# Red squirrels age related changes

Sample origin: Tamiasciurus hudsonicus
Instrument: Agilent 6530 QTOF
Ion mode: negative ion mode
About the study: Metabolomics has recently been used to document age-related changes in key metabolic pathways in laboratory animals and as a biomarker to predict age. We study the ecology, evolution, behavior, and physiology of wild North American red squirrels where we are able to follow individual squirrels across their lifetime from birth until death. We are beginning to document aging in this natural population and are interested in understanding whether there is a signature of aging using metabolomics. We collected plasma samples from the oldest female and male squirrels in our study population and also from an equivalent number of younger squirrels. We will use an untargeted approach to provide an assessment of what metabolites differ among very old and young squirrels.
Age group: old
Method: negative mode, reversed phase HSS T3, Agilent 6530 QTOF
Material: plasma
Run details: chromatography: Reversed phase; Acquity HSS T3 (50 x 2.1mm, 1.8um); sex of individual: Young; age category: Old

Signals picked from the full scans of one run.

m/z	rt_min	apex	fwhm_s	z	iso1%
449.180	23.33	2.4e3	5	-	-
863.570	23.33	2.2e3	9	1	35
148.933	23.34	1.3e3	6	-	-
842.554	23.36	1.9e3	12	1	46
207.925	23.36	1.5e3	5	-	-
650.442	23.37	2.3e3	4	1	40
817.545	23.37	1.5e3	6	-	-
928.550	23.37	1.3e3	7	-	-
860.564	23.37	5.4e3	7	-	-
470.234	23.37	3.5e3	3	1	43
929.541	23.37	1.6e3	28	-	-
426.208	23.38	1.8e3	4	-	-
242.943	23.38	1.7e3	15	-	-
846.585	23.39	3.2e3	5	1	48
145.926	23.39	2.7e3	57	-	-
589.446	23.39	1.6e3	7	-	-
316.943	23.40	1.2e3	10	-	-
816.540	23.42	2.4e3	8	-	-
132.933	23.42	1.6e3	5	-	-
335.296	23.43	4.0e3	3	1	25
348.946	23.43	1.5e3	6	-	-
445.211	23.44	1.8e3	4	-	-
457.232	23.44	1.7e3	24	-	-
365.265	23.44	1.3e3	3	-	-
174.956	23.45	4.8e3	70	-	-
102.949	23.45	2.3e3	26	-	-
637.348	23.45	1.6e3	4	-	-
411.304	23.46	3.6e3	3	-	-
132.937	23.46	2.2e3	10	-	-
715.365	23.46	1.8e3	4	1	48
421.326	23.47	5.7e3	2	-	-
647.378	23.47	4.5e3	4	1	45
375.326	23.47	2.7e3	3	-	-
604.471	23.47	2.2e3	3	-	-
553.426	23.47	2.1e3	11	1	41
413.300	23.47	1.4e3	3	-	-
583.373	23.47	2.8e3	4	1	41
433.235	23.47	2.1e3	17	-	-
593.407	23.47	2.1e3	3	1	45
102.945	23.48	2.1e3	3	-	-
